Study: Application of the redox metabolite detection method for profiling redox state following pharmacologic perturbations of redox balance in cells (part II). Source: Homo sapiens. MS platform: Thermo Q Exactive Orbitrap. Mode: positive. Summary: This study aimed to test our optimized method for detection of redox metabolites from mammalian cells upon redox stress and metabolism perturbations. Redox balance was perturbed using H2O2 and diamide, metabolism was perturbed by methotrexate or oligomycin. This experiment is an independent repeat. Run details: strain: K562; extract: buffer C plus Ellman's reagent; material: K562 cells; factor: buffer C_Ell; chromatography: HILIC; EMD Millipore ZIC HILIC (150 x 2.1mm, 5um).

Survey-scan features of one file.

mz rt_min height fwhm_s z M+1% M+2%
433.330 3.22 2.1e5 47 - - -
355.045 3.22 1.9e5 11 - - -
298.185 3.22 1.9e5 13 - - -
103.955 3.22 1.8e5 13 - - -
383.399 3.22 1.8e5 22 - - -
272.112 3.22 1.7e5 24 - - -
244.190 3.22 1.6e5 60 - - -
212.212 3.22 1.3e5 28 - - -
227.175 3.22 1.3e5 24 - - -
266.138 3.22 1.3e5 13 - - -
136.021 3.22 1.2e5 60 - - -
125.071 3.22 1.2e5 24 - - -
808.583 3.22 1.2e5 11 - - -
438.378 3.22 1.1e5 17 - - -
330.008 3.22 1.1e5 60 - - -
156.065 3.22 1.1e5 26 - - -
195.101 3.22 8.6e4 13 - - -
169.133 3.22 7.8e4 11 - - -
219.195 3.22 7.3e4 11 - - -
708.511 3.22 7.1e4 11 - - -
140.126 3.22 6.8e4 15 - - -
482.905 3.26 6.0e5 22 - - -
269.138 3.26 5.4e5 30 - - -
290.123 3.26 4.7e5 15 - - -
113.071 3.26 4.0e5 13 - - -
244.154 3.26 3.6e5 15 - - -
204.123 3.26 3.0e5 26 - - -
504.887 3.26 2.0e5 19 - - -
126.066 3.26 2.0e5 11 - - -
146.165 3.26 1.6e5 22 - - -
158.096 3.26 1.4e5 26 - - -
186.112 3.26 1.3e5 17 - - -
198.128 3.26 1.2e5 24 - - -
199.169 3.26 1.2e5 17 - - -
410.182 3.26 1.1e5 17 - - -
300.201 3.26 8.7e4 19 - - -
148.043 3.26 8.6e4 9 - - -
286.212 3.26 8.4e4 19 - - -
693.992 3.26 8.4e4 11 - - -
120.056 3.26 8.3e4 9 - - -
